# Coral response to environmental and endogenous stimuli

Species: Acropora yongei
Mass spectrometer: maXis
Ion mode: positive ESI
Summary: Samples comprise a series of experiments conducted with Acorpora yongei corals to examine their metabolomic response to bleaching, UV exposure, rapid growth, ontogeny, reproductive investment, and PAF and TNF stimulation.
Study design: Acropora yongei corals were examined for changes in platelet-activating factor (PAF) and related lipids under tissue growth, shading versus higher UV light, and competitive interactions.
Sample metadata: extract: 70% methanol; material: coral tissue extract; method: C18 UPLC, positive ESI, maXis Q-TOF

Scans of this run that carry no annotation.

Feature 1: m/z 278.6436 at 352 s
184.073 | 100
104.107 | 41
112.991 | 29
162.948 | 24
210.962 | 18
154.940 | 17
131.000 | 16
172.957 | 16
216.976 | 15
240.102 | 15

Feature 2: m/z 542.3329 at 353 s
184.075 | 100
104.107 | 42
481.238 | 18
146.980 | 14
482.234 | 13
258.106 | 12
542.329 | 11
185.076 | 11
524.317 | 9
125.001 | 7

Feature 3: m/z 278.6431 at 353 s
131.002 | 100
112.991 | 49
98.977 | 39
156.039 | 39
110.976 | 32
184.072 | 32
191.022 | 32
149.013 | 29
203.023 | 28
143.002 | 27

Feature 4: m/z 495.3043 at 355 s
184.074 | 100
104.107 | 38
119.087 | 33
406.262 | 29
157.101 | 24
333.252 | 23
185.081 | 21
324.980 | 20
121.100 | 20
250.081 | 19

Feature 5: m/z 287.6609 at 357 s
234.136 | 100
104.108 | 78
244.915 | 62
234.072 | 53
131.004 | 52
132.101 | 45
133.036 | 43
178.966 | 42
162.091 | 41
103.055 | 39

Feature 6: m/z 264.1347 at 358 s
131.002 | 100
156.038 | 36
233.034 | 30
147.035 | 28
149.009 | 23
219.020 | 20
191.025 | 16
105.018 | 15
97.030 | 15
97.097 | 14

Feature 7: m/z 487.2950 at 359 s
487.291 | 100
162.140 | 14
476.499 | 14
426.871 | 13
147.115 | 12
319.183 | 12
295.087 | 12
175.008 | 11
290.164 | 11
249.047 | 11

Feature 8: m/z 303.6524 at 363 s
184.074 | 100
240.100 | 91
125.000 | 90
162.946 | 49
112.993 | 41
135.120 | 40
105.069 | 40
279.091 | 38
265.119 | 35
104.103 | 35

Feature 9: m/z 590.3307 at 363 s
146.982 | 100
532.259 | 48
531.250 | 44
407.258 | 35
385.274 | 28
419.327 | 15
161.135 | 15
343.189 | 14
164.990 | 13
282.928 | 13

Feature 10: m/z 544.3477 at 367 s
184.075 | 100
104.107 | 41
483.250 | 10
185.081 | 10
526.332 | 9
188.985 | 8
124.996 | 7
379.977 | 5
170.977 | 5
527.333 | 5

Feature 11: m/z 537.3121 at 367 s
537.306 | 100
535.292 | 20
132.099 | 18
267.137 | 13
220.060 | 11
424.838 | 11
104.112 | 10
280.930 | 9
171.032 | 9
282.918 | 9

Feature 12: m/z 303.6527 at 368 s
184.074 | 100
192.959 | 39
136.931 | 38
112.990 | 37
180.956 | 37
124.999 | 37
240.101 | 37
135.117 | 34
156.035 | 34
119.088 | 31

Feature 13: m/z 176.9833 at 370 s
140.959 | 100
176.980 | 90
122.948 | 42
120.954 | 34
174.980 | 34
123.951 | 34
156.968 | 24
164.982 | 22
150.961 | 21
158.971 | 21

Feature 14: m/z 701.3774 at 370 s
359.186 | 100
509.004 | 74
557.523 | 69
104.110 | 67
322.877 | 66
504.261 | 63
352.190 | 62
468.078 | 62
171.107 | 61
547.810 | 61

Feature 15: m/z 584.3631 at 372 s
525.283 | 100
526.287 | 41
481.257 | 13
527.292 | 8
425.263 | 5
104.106 | 5
525.366 | 4
426.268 | 4
296.115 | 3
367.195 | 3

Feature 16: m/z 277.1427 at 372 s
156.036 | 100
131.002 | 89
147.031 | 64
191.025 | 63
119.017 | 44
98.975 | 40
218.921 | 36
203.026 | 35
170.995 | 33
233.037 | 32

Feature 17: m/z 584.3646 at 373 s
525.282 | 100
526.285 | 27
527.290 | 11
481.254 | 10
482.248 | 10
367.191 | 6
386.950 | 5
459.123 | 5
321.049 | 5
542.286 | 5

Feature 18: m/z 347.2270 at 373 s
111.043 | 100
107.051 | 52
105.070 | 50
147.079 | 39
99.044 | 36
91.054 | 32
111.081 | 30
129.070 | 30
107.087 | 28
121.068 | 28

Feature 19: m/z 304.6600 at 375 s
184.074 | 100
240.099 | 58
104.109 | 47
105.072 | 42
112.991 | 40
228.977 | 37
210.974 | 30
95.085 | 30
107.088 | 30
262.932 | 27

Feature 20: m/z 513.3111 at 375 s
513.305 | 100
313.263 | 6
343.225 | 5
265.134 | 5
302.954 | 4
405.092 | 4
381.820 | 4
453.308 | 4
186.053 | 4
208.093 | 4

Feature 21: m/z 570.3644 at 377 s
184.074 | 100
104.107 | 89
509.269 | 48
510.273 | 20
387.293 | 19
186.085 | 15
570.362 | 15
568.407 | 14
212.103 | 12
508.825 | 12

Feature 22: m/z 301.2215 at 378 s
131.087 | 100
133.103 | 97
117.070 | 92
105.070 | 85
145.102 | 71
107.085 | 69
159.119 | 56
91.056 | 45
147.116 | 40
143.085 | 40

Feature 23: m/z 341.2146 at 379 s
105.071 | 100
121.100 | 95
134.095 | 60
159.114 | 59
240.176 | 59
157.097 | 58
175.136 | 58
219.122 | 58
243.921 | 58
195.130 | 57

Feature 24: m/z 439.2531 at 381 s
439.247 | 100
266.284 | 17
243.126 | 15
213.182 | 14
275.136 | 14
270.949 | 14
323.159 | 13
198.046 | 13
185.096 | 12
424.263 | 12

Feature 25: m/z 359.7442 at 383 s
270.168 | 100
340.130 | 84
273.110 | 70
236.979 | 61
282.924 | 61
169.015 | 59
242.158 | 58
279.183 | 58
261.155 | 56
260.841 | 55

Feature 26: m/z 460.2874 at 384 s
417.238 | 100
176.992 | 54
337.270 | 29
418.239 | 15
399.226 | 15
146.000 | 13
195.005 | 13
120.968 | 11
219.077 | 10
316.220 | 10

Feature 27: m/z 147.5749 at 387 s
135.104 | 100
134.097 | 13
123.964 | 8
97.956 | 8
105.953 | 8
138.060 | 7
127.063 | 6
92.048 | 6
130.024 | 6
118.062 | 5

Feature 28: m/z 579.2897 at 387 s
353.266 | 100
249.007 | 33
354.272 | 32
577.390 | 26
576.392 | 17
579.293 | 15
230.998 | 13
341.046 | 12
173.128 | 10
525.680 | 10

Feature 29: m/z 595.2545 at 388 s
282.975 | 100
357.014 | 85
184.075 | 84
249.151 | 56
434.810 | 53
245.149 | 49
182.998 | 45
577.259 | 44
321.210 | 43
371.223 | 43

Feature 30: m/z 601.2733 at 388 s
182.127 | 100
481.316 | 100
371.215 | 91
313.273 | 89
534.795 | 89
149.130 | 88
357.141 | 88
355.226 | 84
599.241 | 79
393.244 | 76

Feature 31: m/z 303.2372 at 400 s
117.071 | 100
91.054 | 79
131.087 | 66
105.070 | 55
155.085 | 49
143.086 | 48
119.085 | 47
133.098 | 45
145.099 | 43
159.126 | 41

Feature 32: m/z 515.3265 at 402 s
184.079 | 100
325.877 | 98
283.042 | 97
379.152 | 84
443.204 | 84
209.090 | 83
311.138 | 80
244.028 | 78
256.179 | 77
468.806 | 77

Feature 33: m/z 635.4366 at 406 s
329.209 | 100
330.212 | 38
326.177 | 16
147.125 | 9
327.210 | 8
327.186 | 7
325.179 | 7
131.083 | 7
248.215 | 6
295.221 | 6

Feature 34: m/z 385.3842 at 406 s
324.327 | 100
367.200 | 47
325.332 | 42
119.090 | 25
97.063 | 22
150.021 | 22
147.077 | 21
252.071 | 21
299.201 | 20
189.021 | 20

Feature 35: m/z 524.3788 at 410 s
184.074 | 100
104.108 | 32
185.076 | 18
341.308 | 10
175.153 | 10
254.208 | 10
312.984 | 10
413.216 | 9
293.046 | 9
186.072 | 9

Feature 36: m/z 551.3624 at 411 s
551.358 | 100
184.078 | 33
406.315 | 18
133.085 | 14
381.287 | 10
394.843 | 10
510.785 | 10
250.150 | 10
325.152 | 10
481.893 | 9

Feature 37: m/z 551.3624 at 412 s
551.360 | 100
184.077 | 24
346.892 | 14
342.330 | 11
355.245 | 11
446.012 | 10
367.331 | 10
406.885 | 9
331.227 | 9
423.871 | 9

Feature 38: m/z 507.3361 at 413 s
507.333 | 100
491.301 | 14
372.828 | 13
454.898 | 13
372.171 | 13
188.985 | 12
308.896 | 12
414.830 | 12
370.869 | 12
397.212 | 12

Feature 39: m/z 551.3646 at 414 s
262.930 | 100
380.076 | 90
531.019 | 86
303.204 | 80
164.952 | 75
400.798 | 74
184.072 | 72
371.166 | 72
527.151 | 72
186.920 | 71

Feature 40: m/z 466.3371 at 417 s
294.317 | 100
295.320 | 29
312.328 | 28
155.009 | 19
392.291 | 15
142.023 | 7
448.323 | 6
463.303 | 5
124.013 | 5
293.217 | 4

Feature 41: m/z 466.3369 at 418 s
294.315 | 100
312.329 | 20
295.318 | 18
463.305 | 9
448.314 | 8
387.895 | 7
349.365 | 7
335.843 | 7
155.010 | 6
388.905 | 6

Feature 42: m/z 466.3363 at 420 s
294.316 | 100
295.317 | 42
312.327 | 23
198.057 | 18
350.869 | 18
464.339 | 18
392.304 | 18
247.197 | 17
312.297 | 16
220.940 | 16

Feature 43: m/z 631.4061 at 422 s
327.194 | 100
328.198 | 25
259.000 | 11
425.166 | 10
551.314 | 10
145.068 | 10
273.919 | 10
423.248 | 10
333.182 | 10
593.721 | 9

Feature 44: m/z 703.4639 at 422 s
327.194 | 100
399.248 | 86
402.281 | 18
397.232 | 16
400.253 | 15
355.912 | 10
133.092 | 9
165.095 | 9
328.203 | 9
294.175 | 9

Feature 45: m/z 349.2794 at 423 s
179.144 | 100
123.082 | 31
180.148 | 14
109.064 | 12
181.150 | 6
293.212 | 6
107.085 | 5
161.133 | 5
110.071 | 5
109.103 | 5

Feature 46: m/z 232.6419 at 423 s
221.128 | 100
193.100 | 91
179.145 | 44
184.089 | 36
158.926 | 28
222.128 | 27
180.142 | 27
140.916 | 26
209.085 | 26
192.931 | 21

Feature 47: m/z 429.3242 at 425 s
429.318 | 100
245.018 | 9
317.177 | 8
345.873 | 8
311.303 | 8
366.861 | 8
112.077 | 8
133.013 | 8
316.008 | 7
300.848 | 6

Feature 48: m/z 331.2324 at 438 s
107.049 | 100
119.085 | 76
117.071 | 57
105.071 | 55
133.101 | 53
131.085 | 50
145.100 | 49
163.111 | 45
147.080 | 44
91.055 | 37

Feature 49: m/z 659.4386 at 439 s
353.209 | 100
329.207 | 16
354.211 | 14
330.210 | 4
355.219 | 3

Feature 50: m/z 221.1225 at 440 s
131.003 | 100
149.011 | 59
91.055 | 57
117.070 | 53
112.991 | 45
100.994 | 44
98.977 | 40
167.024 | 33
105.070 | 31
134.946 | 25

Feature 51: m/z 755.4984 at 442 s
353.208 | 100
354.213 | 29
425.269 | 17
355.209 | 9
422.298 | 6
427.257 | 4
401.283 | 4
426.290 | 4
556.785 | 3
193.158 | 3

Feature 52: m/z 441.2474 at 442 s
306.898 | 100
392.840 | 96
101.950 | 90
362.922 | 89
249.106 | 87
328.858 | 80
258.935 | 76
378.815 | 75
412.855 | 75
105.071 | 70

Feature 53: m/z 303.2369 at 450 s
119.087 | 100
105.071 | 77
133.101 | 72
123.117 | 55
135.117 | 55
145.101 | 53
147.117 | 52
107.085 | 46
121.105 | 44
129.072 | 41

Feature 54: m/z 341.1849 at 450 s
179.034 | 100
151.038 | 91
145.031 | 84
193.053 | 82
224.071 | 79
137.027 | 74
129.993 | 72
165.023 | 70
131.017 | 69
128.991 | 68

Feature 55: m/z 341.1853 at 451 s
110.976 | 100
233.091 | 100
205.059 | 95
223.061 | 90
165.021 | 89
202.051 | 80
201.048 | 79
227.110 | 76
166.029 | 67
98.976 | 63

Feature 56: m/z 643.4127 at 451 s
341.180 | 100
342.182 | 20
359.186 | 13
325.207 | 8
360.196 | 8
376.997 | 6
342.281 | 6
576.091 | 6
245.161 | 5
399.241 | 5

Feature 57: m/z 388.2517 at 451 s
341.181 | 100
342.185 | 37
276.114 | 30
176.106 | 22
121.100 | 18
281.057 | 15
326.204 | 15
218.112 | 14
241.078 | 12
123.119 | 12

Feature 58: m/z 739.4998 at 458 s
379.223 | 100
380.232 | 44
383.257 | 41
379.337 | 23
378.334 | 19
384.263 | 17
381.231 | 12
482.784 | 10
355.241 | 9
90.978 | 9

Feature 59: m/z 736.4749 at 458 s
379.227 | 100
380.228 | 32
355.224 | 26
403.291 | 22
383.256 | 19
378.336 | 17
379.334 | 14
535.449 | 13
379.300 | 10
380.299 | 10

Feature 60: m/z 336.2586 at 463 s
224.129 | 100
336.254 | 31
201.088 | 16
154.087 | 15
290.907 | 14
320.898 | 14
225.161 | 13
225.065 | 12
225.133 | 12
139.013 | 12

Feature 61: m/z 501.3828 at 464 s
501.379 | 100
158.967 | 32
454.805 | 22
423.789 | 19
417.196 | 18
251.083 | 17
424.867 | 17
381.194 | 17
319.155 | 16
209.099 | 16

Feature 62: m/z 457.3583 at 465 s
371.152 | 100
181.083 | 94
332.238 | 93
261.137 | 90
292.893 | 81
388.843 | 79
314.217 | 78
176.057 | 76
389.856 | 76
399.213 | 76

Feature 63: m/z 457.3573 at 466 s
177.001 | 100
332.905 | 100
323.227 | 97
453.239 | 97
332.212 | 95
415.138 | 89
437.331 | 89
340.222 | 87
411.799 | 87
261.136 | 85

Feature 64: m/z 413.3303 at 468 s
368.191 | 100
331.218 | 96
385.213 | 95
174.986 | 71
223.161 | 69
367.195 | 68
389.227 | 68
108.091 | 67
123.048 | 67
313.924 | 65

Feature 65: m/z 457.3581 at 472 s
457.353 | 100
357.257 | 12
251.121 | 12
175.147 | 11
455.297 | 11
107.971 | 11
370.878 | 10
212.967 | 10
248.943 | 10
197.089 | 9

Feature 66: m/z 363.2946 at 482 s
179.143 | 100
180.146 | 16
109.099 | 12
109.066 | 11
137.097 | 9
137.133 | 9
135.078 | 8
161.133 | 8
123.081 | 7
193.164 | 7

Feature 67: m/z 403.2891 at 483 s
385.274 | 100
363.290 | 23
386.275 | 20
179.145 | 12
304.918 | 10
172.113 | 9
123.083 | 9
276.882 | 9
242.914 | 8
280.230 | 8

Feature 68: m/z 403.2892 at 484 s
385.272 | 100
386.275 | 32
387.275 | 25
364.291 | 16
358.210 | 14
147.076 | 13
363.282 | 12
401.303 | 12
135.083 | 12
198.926 | 11

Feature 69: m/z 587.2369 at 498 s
587.230 | 100
545.242 | 21
527.203 | 17
184.076 | 15
529.310 | 14
585.366 | 14
321.124 | 13
543.234 | 13
425.252 | 12
530.359 | 12

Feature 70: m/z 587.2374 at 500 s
587.230 | 100
543.235 | 18
583.926 | 12
526.291 | 11
483.212 | 11
199.077 | 10
543.315 | 9
398.867 | 8
529.363 | 8
429.196 | 7

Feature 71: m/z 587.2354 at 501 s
587.231 | 100
543.248 | 37
528.210 | 17
542.229 | 16
548.005 | 16
294.926 | 16
511.207 | 15
570.781 | 15
515.237 | 15
344.191 | 14

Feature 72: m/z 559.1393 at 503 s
226.953 | 100
346.125 | 66
220.935 | 61
272.948 | 58
277.173 | 58
472.956 | 57
211.098 | 55
311.911 | 54
197.081 | 51
138.036 | 50

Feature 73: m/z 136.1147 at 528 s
121.089 | 100
120.082 | 52
136.111 | 21
118.063 | 21
134.095 | 19
95.074 | 15
115.059 | 13
122.092 | 13
106.065 | 11
107.063 | 11

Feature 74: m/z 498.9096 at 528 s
226.952 | 100
158.965 | 56
116.056 | 20
159.974 | 20
153.049 | 18
292.907 | 16
301.204 | 16
497.318 | 16
404.836 | 16
223.084 | 15

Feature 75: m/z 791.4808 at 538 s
158.969 | 100
226.947 | 65
465.215 | 63
282.112 | 62
788.560 | 62
184.072 | 56
297.245 | 56
509.890 | 54
682.764 | 52
583.778 | 51

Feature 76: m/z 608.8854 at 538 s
200.953 | 100
336.937 | 24
607.293 | 22
227.950 | 14
538.201 | 14
102.921 | 14
279.115 | 14
285.192 | 14
480.378 | 14
499.348 | 13

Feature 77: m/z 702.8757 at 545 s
226.951 | 100
362.925 | 38
158.966 | 25
294.942 | 23
499.926 | 19
529.841 | 14
462.814 | 13
637.246 | 13
638.779 | 13
378.908 | 12

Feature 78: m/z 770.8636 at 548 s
226.953 | 100
362.926 | 63
184.078 | 35
430.913 | 25
197.081 | 18
548.822 | 17
227.953 | 16
298.031 | 16
768.534 | 16
158.972 | 16

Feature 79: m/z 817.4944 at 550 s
817.484 | 100
477.320 | 42
478.323 | 31
543.292 | 28
479.320 | 24
158.966 | 24
270.976 | 21
515.266 | 20
336.931 | 19
814.617 | 18

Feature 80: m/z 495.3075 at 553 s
495.303 | 100
226.955 | 17
158.965 | 7
136.056 | 7
222.998 | 6
111.120 | 6
427.327 | 6
357.126 | 6
311.054 | 5
265.143 | 5

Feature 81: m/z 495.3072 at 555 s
495.301 | 100
158.966 | 13
421.260 | 11
226.945 | 10
446.297 | 8
249.153 | 8
172.113 | 8
298.072 | 8
200.107 | 7
178.056 | 7

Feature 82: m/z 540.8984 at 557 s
200.953 | 100
282.111 | 18
129.994 | 17
158.963 | 15
537.610 | 15
464.271 | 14
202.898 | 13
242.938 | 13
226.952 | 13
140.955 | 12

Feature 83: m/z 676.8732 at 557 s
200.953 | 100
336.928 | 48
521.790 | 24
368.318 | 21
404.920 | 21
270.975 | 20
439.532 | 17
242.944 | 17
674.484 | 17
268.932 | 16

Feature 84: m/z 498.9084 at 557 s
158.964 | 100
226.953 | 40
181.088 | 18
361.224 | 14
162.941 | 13
294.941 | 13
443.288 | 12
497.333 | 12
462.845 | 12
471.218 | 11

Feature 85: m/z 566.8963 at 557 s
226.953 | 100
158.964 | 63
239.086 | 13
153.125 | 12
280.897 | 11
363.898 | 11
242.932 | 11
205.084 | 10
145.104 | 10
191.067 | 10

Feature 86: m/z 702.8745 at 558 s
226.953 | 100
362.926 | 42
158.963 | 25
294.943 | 21
699.664 | 16
228.106 | 16
464.872 | 13
228.960 | 13
633.139 | 12
294.988 | 12

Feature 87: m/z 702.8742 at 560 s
226.953 | 100
362.929 | 26
294.941 | 20
363.934 | 20
430.911 | 17
498.807 | 14
227.957 | 13
292.911 | 12
158.970 | 12
336.928 | 12

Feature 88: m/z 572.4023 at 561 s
572.398 | 100
248.132 | 38
460.281 | 22
301.170 | 21
401.248 | 17
478.070 | 17
301.215 | 17
218.919 | 16
175.074 | 15
446.269 | 15

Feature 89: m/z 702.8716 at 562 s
226.951 | 100
362.924 | 41
158.966 | 20
685.131 | 16
524.831 | 15
475.812 | 15
317.198 | 13
177.006 | 13
430.839 | 13
572.847 | 12

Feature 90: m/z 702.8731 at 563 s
226.951 | 100
430.915 | 30
294.939 | 24
158.965 | 22
362.926 | 16
49.904 | 15
590.838 | 15
421.901 | 15
649.831 | 14
295.942 | 14

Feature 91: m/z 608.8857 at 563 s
200.954 | 100
226.949 | 16
135.004 | 15
336.924 | 11
409.147 | 9
498.840 | 8
535.761 | 7
201.955 | 7
235.147 | 7
268.938 | 7

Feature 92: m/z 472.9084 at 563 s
200.953 | 100
470.390 | 25
471.384 | 22
270.982 | 14
135.006 | 11
336.928 | 11
353.824 | 10
387.196 | 10
469.383 | 10
471.269 | 10

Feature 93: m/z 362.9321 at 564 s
158.964 | 100
135.078 | 80
109.063 | 68
226.949 | 46
123.117 | 44
308.228 | 43
263.200 | 42
139.116 | 39
133.119 | 37
123.088 | 37

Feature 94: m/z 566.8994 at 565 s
226.952 | 100
158.964 | 33
162.940 | 17
195.116 | 17
452.211 | 14
90.978 | 13
135.006 | 13
275.903 | 13
247.877 | 12
438.899 | 12

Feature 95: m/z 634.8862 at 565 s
226.953 | 100
158.964 | 35
294.945 | 17
273.103 | 15
294.869 | 14
255.228 | 14
252.873 | 14
274.107 | 14
194.086 | 13
363.924 | 12

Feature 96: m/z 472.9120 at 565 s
200.955 | 100
471.369 | 50
336.926 | 41
333.186 | 18
135.001 | 16
158.959 | 16
226.956 | 16
226.884 | 16
263.872 | 16
137.009 | 16

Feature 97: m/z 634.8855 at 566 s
226.952 | 100
277.175 | 19
294.934 | 15
206.105 | 11
123.119 | 11
362.934 | 10
469.259 | 10
385.992 | 9
534.818 | 9
158.961 | 8

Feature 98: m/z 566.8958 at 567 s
226.953 | 100
158.965 | 53
228.951 | 10
309.204 | 10
546.838 | 9
353.117 | 9
294.944 | 8
406.808 | 8
227.151 | 8
422.851 | 8

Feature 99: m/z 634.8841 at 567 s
226.952 | 100
294.940 | 21
158.964 | 17
362.931 | 10
227.950 | 9
429.156 | 9
161.022 | 9
200.950 | 9
404.852 | 8
197.095 | 8

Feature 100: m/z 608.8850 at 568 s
200.953 | 100
226.955 | 20
227.960 | 10
158.962 | 10
336.935 | 10
337.951 | 9
260.954 | 9
268.937 | 9
354.892 | 8
218.957 | 8

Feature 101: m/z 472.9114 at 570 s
200.953 | 100
265.958 | 16
268.936 | 16
226.950 | 15
470.752 | 15
242.935 | 15
336.925 | 14
398.887 | 14
105.073 | 13
158.960 | 13

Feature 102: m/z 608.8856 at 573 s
200.953 | 100
336.931 | 15
226.951 | 11
539.874 | 10
208.944 | 10
340.917 | 9
158.966 | 9
413.838 | 8
481.312 | 8
249.161 | 8

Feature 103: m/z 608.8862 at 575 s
200.952 | 100
336.925 | 21
158.967 | 17
404.907 | 15
201.008 | 13
226.952 | 11
268.974 | 11
477.324 | 11
135.004 | 9
454.354 | 9

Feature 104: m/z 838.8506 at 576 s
430.917 | 100
226.953 | 86
362.925 | 41
158.964 | 21
380.964 | 16
209.084 | 15
706.813 | 15
647.317 | 15
657.805 | 15
200.958 | 14

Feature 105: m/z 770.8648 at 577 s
430.912 | 100
498.901 | 79
226.952 | 79
362.931 | 60
634.876 | 30
499.908 | 22
399.196 | 20
431.904 | 20
425.213 | 17
556.863 | 17

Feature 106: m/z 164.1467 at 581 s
134.098 | 100
135.103 | 69
148.113 | 48
120.081 | 28
149.120 | 21
136.110 | 18
150.127 | 13
147.113 | 13
164.147 | 12
135.831 | 11

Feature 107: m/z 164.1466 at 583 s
135.104 | 100
134.096 | 59
136.108 | 29
121.088 | 17
150.126 | 12
148.115 | 9
149.120 | 9
117.072 | 9
106.065 | 8
147.088 | 8

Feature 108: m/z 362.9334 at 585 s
158.964 | 100
226.951 | 26
90.977 | 12
251.114 | 10
293.213 | 10
227.028 | 9
176.971 | 9
160.963 | 9
361.171 | 9
277.140 | 7

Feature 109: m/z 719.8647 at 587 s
226.952 | 100
378.922 | 67
310.931 | 29
200.946 | 27
158.962 | 26
280.892 | 22
362.927 | 22
653.708 | 21
379.927 | 20
447.925 | 20

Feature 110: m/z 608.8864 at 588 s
200.954 | 100
270.974 | 16
539.366 | 10
219.131 | 10
336.931 | 10
226.954 | 9
111.078 | 9
606.404 | 9
164.081 | 9
133.105 | 8

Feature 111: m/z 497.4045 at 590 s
497.399 | 100
158.965 | 33
226.953 | 13
291.903 | 4
90.973 | 4
159.970 | 3
414.187 | 3
393.232 | 3
246.906 | 3
235.133 | 3

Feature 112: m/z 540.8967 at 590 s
200.954 | 100
134.998 | 12
132.988 | 12
174.939 | 12
225.074 | 11
90.978 | 11
270.980 | 11
123.038 | 10
266.870 | 10
302.224 | 10

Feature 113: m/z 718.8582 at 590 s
226.951 | 100
294.946 | 28
378.921 | 28
447.909 | 26
483.813 | 22
381.287 | 21
136.063 | 20
650.442 | 20
305.182 | 19
686.435 | 17

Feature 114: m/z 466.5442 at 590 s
197.974 | 100
243.115 | 65
280.937 | 56
422.233 | 56
464.323 | 55
410.820 | 54
189.089 | 52
242.281 | 52
158.961 | 51
226.947 | 46

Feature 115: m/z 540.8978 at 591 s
200.953 | 100
158.964 | 29
471.309 | 19
226.947 | 15
400.917 | 14
202.957 | 13
252.959 | 12
282.302 | 12
454.809 | 12
404.919 | 12

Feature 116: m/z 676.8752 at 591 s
336.927 | 100
404.917 | 99
200.956 | 38
472.902 | 36
226.953 | 30
268.941 | 30
362.938 | 23
209.093 | 21
200.994 | 17
270.978 | 17

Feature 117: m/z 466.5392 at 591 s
466.536 | 100
129.992 | 27
226.958 | 19
230.940 | 16
260.899 | 16
222.122 | 14
270.278 | 14
158.960 | 14
160.043 | 12
356.904 | 12

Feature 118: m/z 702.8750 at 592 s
430.913 | 100
362.927 | 78
226.952 | 54
498.903 | 18
294.941 | 17
574.768 | 13
441.295 | 13
499.907 | 13
497.078 | 12
200.994 | 12
